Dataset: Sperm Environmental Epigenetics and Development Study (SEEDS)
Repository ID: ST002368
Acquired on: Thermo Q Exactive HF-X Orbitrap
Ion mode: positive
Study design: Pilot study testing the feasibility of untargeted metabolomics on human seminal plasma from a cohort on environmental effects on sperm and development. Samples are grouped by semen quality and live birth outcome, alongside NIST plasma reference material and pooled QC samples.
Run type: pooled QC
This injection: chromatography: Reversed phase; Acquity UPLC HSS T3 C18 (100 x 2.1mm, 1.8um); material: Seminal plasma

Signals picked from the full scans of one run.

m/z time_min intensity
84.0445 0.08 2.7e6
89.0598 0.08 9.0e5
120.9809 0.11 1.6e7
91.0391 0.11 8.5e6
104.1071 0.11 5.7e6
90.0914 0.11 5.3e6
101.0962 0.11 3.0e6
108.9584 0.11 2.8e6
85.0285 0.11 1.6e6
97.0077 0.11 1.4e6
90.9767 0.11 1.4e6
103.0390 0.11 1.2e6
102.0551 0.11 1.1e6
158.9769 0.11 1.1e6
104.0707 0.11 1.0e6
136.9533 0.13 2.0e7
172.9925 0.13 4.0e6
153.9560 0.13 2.8e6
163.9404 0.13 1.7e6
138.9537 0.13 1.5e6
90.0551 0.13 8.6e5
164.9482 0.21 3.5e6
213.9227 0.21 1.9e6
119.1261 0.21 1.1e6
84.0808 0.21 1.0e6
132.9584 0.23 1.3e7
91.0391 0.23 8.9e6
297.0824 0.23 5.8e6
99.0805 0.23 5.6e6
87.0805 0.23 4.3e6
172.9925 0.23 3.8e6
191.9721 0.23 2.3e6
227.9383 0.23 2.2e6
81.0700 0.23 1.9e6
225.0429 0.23 1.8e6
187.0082 0.23 1.7e6
73.0648 0.26 1.2e7
118.1227 0.34 1.5e7
118.9427 0.34 1.2e7
132.9584 0.34 1.2e7
178.9638 0.34 1.6e6
126.0551 0.34 8.9e5
136.9533 0.36 1.8e7
83.0216 0.36 3.7e6
164.9846 0.36 2.6e6
99.0418 0.36 1.2e6
139.9768 0.36 1.0e6
99.0441 0.36 9.7e5
183.1417 0.43 2.5e7
150.9690 0.43 8.3e6
186.1966 0.45 1.2e7
259.2492 0.45 5.7e6
174.6380 0.45 3.8e6
365.2758 0.45 3.3e6
159.6287 0.45 3.2e6
158.1653 0.45 2.7e6
129.1357 0.45 2.4e6
159.1311 0.45 2.0e6
80.0879 0.45 1.9e6
168.1363 0.45 1.2e6
101.1074 0.45 1.0e6
176.0919 0.45 9.2e5
141.1387 0.47 1.5e7
71.5747 0.47 1.5e7
287.1753 0.47 1.4e7
204.2204 0.47 1.3e7
70.0652 0.47 8.7e6
85.5872 0.47 5.3e6
147.1623 0.47 4.8e6
98.0965 0.47 3.4e6
103.1153 0.47 3.0e6
110.0965 0.47 2.8e6
138.1258 0.47 2.0e6
172.1809 0.47 1.8e6
169.1700 0.47 1.7e6
311.1418 0.49 2.6e7
313.1387 0.49 1.5e7
315.1375 0.49 1.0e7
265.1364 0.49 8.5e6
160.9600 0.50 2.7e7
146.9444 0.50 2.6e7
214.9175 0.50 2.6e7
142.9495 0.50 2.4e7
240.9170 0.50 2.4e7
256.8945 0.50 2.3e7
106.9632 0.50 2.2e7
200.9731 0.50 2.2e7
232.9992 0.50 2.1e7
138.9915 0.50 2.0e7
162.9914 0.50 1.9e7
114.9877 0.50 1.9e7
125.0115 0.50 1.8e7
258.9276 0.50 1.7e7
133.9991 0.50 1.7e7
128.9338 0.50 1.6e7
124.0148 0.50 1.5e7
161.0122 0.50 1.5e7
156.5927 0.50 1.3e7
258.8915 0.50 1.3e7
230.9662 0.50 1.3e7
198.9400 0.50 1.2e7
260.9246 0.50 1.2e7
165.0245 0.50 1.2e7
166.9864 0.50 1.2e7
166.6365 0.50 1.2e7
124.9738 0.50 1.1e7
145.0347 0.50 1.1e7
238.8840 0.50 1.1e7
172.9788 0.50 9.5e6
89.9625 0.50 8.8e6
88.9526 0.50 8.3e6
244.9128 0.50 8.0e6
260.8903 0.50 7.9e6
262.9232 0.50 6.6e6
143.0913 0.50 6.2e6
172.9424 0.50 6.0e6
174.9756 0.50 5.8e6
147.0251 0.50 5.7e6
91.0241 0.50 5.5e6
248.9768 0.50 5.3e6
328.8977 0.50 5.1e6
254.9327 0.50 4.7e6
214.9887 0.50 4.7e6
250.9386 0.50 4.6e6
98.9419 0.50 4.5e6
77.0084 0.50 4.4e6
256.9296 0.50 4.3e6
330.9308 0.50 4.1e6
107.9730 0.50 4.1e6
246.9437 0.50 4.0e6
274.9053 0.50 3.8e6
346.9084 0.50 3.8e6
242.8799 0.50 3.7e6
163.0451 0.50 3.6e6
251.1600 0.50 3.6e6
274.9405 0.50 3.3e6
186.9580 0.50 3.1e6
284.9253 0.50 2.9e6
154.9317 0.50 2.8e6
109.5969 0.50 2.8e6
176.9708 0.50 2.7e6
181.0019 0.50 2.4e6
110.9603 0.50 2.4e6
179.0227 0.50 2.4e6
152.9687 0.50 2.4e6
162.5870 0.50 2.2e6
172.1318 0.50 2.1e6
70.9798 0.50 2.0e6
74.9754 0.50 1.8e6
156.9287 0.50 1.8e6
236.9210 0.50 1.5e6
96.9627 0.50 1.5e6
177.0244 0.50 1.4e6
302.9358 0.50 1.2e6
158.1233 0.50 1.2e6
197.1208 0.50 9.3e5
234.1448 0.52 1.3e7
129.1024 0.52 1.3e7
244.1291 0.52 1.2e7
101.5630 0.52 1.1e7
171.1003 0.52 1.0e7
117.5761 0.52 1.0e7
275.1712 0.52 9.3e6
202.1914 0.52 8.8e6
284.1715 0.52 4.6e6
202.1186 0.52 4.4e6
176.9744 0.52 3.9e6
112.9576 0.52 3.9e6
102.5709 0.52 3.5e6
187.1077 0.52 2.9e6
226.1173 0.52 2.8e6
185.0916 0.52 2.6e6
188.9549 0.52 2.5e6
190.9537 0.52 1.3e6
218.1864 0.52 1.2e6
215.2230 0.52 9.4e5
272.9440 0.55 1.2e7
312.8884 0.55 5.3e6
168.1472 0.55 2.0e6
225.2050 0.57 2.5e7
192.0801 0.57 7.0e6
283.1376 0.57 3.9e6
177.0611 0.57 3.3e6
83.0216 0.57 2.1e6
241.1788 0.57 2.1e6
185.0688 0.58 1.3e7
257.0620 0.58 2.8e6
157.0803 0.60 2.2e7
219.0266 0.60 1.9e7
116.0707 0.60 1.4e7
284.1352 0.60 1.0e7
218.1499 0.60 9.9e6
104.1097 0.62 2.6e7
104.0873 0.62 1.7e7
104.1144 0.62 1.2e7
104.1018 0.62 1.1e7
104.1733 0.62 9.8e6
107.0533 0.62 4.4e6
88.0758 0.62 3.2e6
87.0554 0.62 1.4e6
